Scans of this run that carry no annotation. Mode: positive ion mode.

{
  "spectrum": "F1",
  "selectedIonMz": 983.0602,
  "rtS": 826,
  "masses": [922.0120,922.9961,945.0110,943.9904,924.0771,285.0159,320.9162,921.6208,900.4708,695.4393,807.8392,924.0349,872.7382,295.0963],
  "heights": [100,18,18,18,16,15,15,11,11,11,10,10,9,8]
}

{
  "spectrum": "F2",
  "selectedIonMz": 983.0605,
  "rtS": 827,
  "masses": [922.0061,923.0156,943.9809,923.1227,415.3904,789.9884,795.7133,713.0074,295.0910,640.0205,672.8383,525.5185,742.5966,801.8081],
  "heights": [100,50,20,15,13,13,13,12,11,10,10,10,9,9]
}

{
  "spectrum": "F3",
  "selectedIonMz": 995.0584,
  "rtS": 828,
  "masses": [922.0126,923.0157,379.4314,799.1497,301.1815,729.3584,570.7627,697.8439,524.9764,788.6707,533.5028,416.9336,858.6072,637.7252],
  "heights": [100,18,12,10,10,9,9,8,7,7,7,7,7,6]
}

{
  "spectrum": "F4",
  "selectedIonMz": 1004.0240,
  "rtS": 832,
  "masses": [943.9882,944.9929,733.9814,922.0071,881.9933,802.6732,802.7529,921.6298,654.9430,829.9728,890.7605,728.5768,691.7661,870.6280],
  "heights": [100,15,11,9,8,8,7,7,7,7,6,6,6,6]
}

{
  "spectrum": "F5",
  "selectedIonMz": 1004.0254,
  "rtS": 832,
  "masses": [943.9941,944.9846,922.0536,519.4921,289.1754,922.0122,944.1084,225.1037,482.7691,646.9020,658.7285,768.7743,944.4177,923.0007],
  "heights": [100,22,10,9,9,8,8,8,8,8,7,7,7,7]
}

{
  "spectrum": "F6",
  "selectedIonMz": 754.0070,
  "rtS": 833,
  "masses": [711.9528,713.9757,456.3652,299.0900,570.7958,348.8691,431.9432,315.8983,338.8122,586.9456,609.3463,579.9425,693.9389,522.8453],
  "heights": [100,18,13,12,10,10,10,9,9,9,8,7,7,7]
}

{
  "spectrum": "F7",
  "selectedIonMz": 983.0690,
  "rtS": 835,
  "masses": [922.0114,923.0192,944.0109,618.9239,765.6782,395.2242,281.0630,746.7766,758.3137,924.0143,510.9311,782.7667,475.9091,722.4394],
  "heights": [100,25,20,10,9,9,8,8,7,7,7,7,7,6]
}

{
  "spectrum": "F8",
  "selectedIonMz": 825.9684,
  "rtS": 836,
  "masses": [825.9575,698.7832,345.0620,616.7200,822.0169,290.8985,617.9340,648.2309,701.1258,823.0544,704.9162,822.0666,474.1176,245.0468],
  "heights": [100,6,5,5,5,5,4,4,4,4,4,4,3,3]
}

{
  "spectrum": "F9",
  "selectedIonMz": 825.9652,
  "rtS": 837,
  "masses": [825.9675,822.0189,823.0216,689.8001,534.6037,671.8010,245.9024,644.6968,822.3721,693.9461,824.0335,291.9089,400.8791,434.1316],
  "heights": [100,6,5,4,4,4,4,4,4,4,3,3,3,3]
}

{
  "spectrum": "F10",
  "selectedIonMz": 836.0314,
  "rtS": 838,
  "masses": [807.9924,836.0289,809.0214,565.3307,488.8020,472.9028,728.9463,480.7378,605.8825,386.9304,808.0914,389.9030,583.7379,559.9283],
  "heights": [100,73,24,23,15,14,13,12,11,10,10,10,9,9]
}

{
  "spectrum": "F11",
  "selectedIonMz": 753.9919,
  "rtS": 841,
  "masses": [711.9472,713.9505,712.9780,665.0338,507.3170,592.5988,386.0341,343.9797,338.0540,714.9464,643.6794,521.7283,557.9820,712.9384],
  "heights": [100,23,11,11,11,11,11,10,10,9,9,8,8,7]
}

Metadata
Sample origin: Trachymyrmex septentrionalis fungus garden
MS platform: maXis
Extract: dichloromethane/methanol
Material: fungus garden
Method: C18 reversed phase, ESI, maXis Q-TOF
Study: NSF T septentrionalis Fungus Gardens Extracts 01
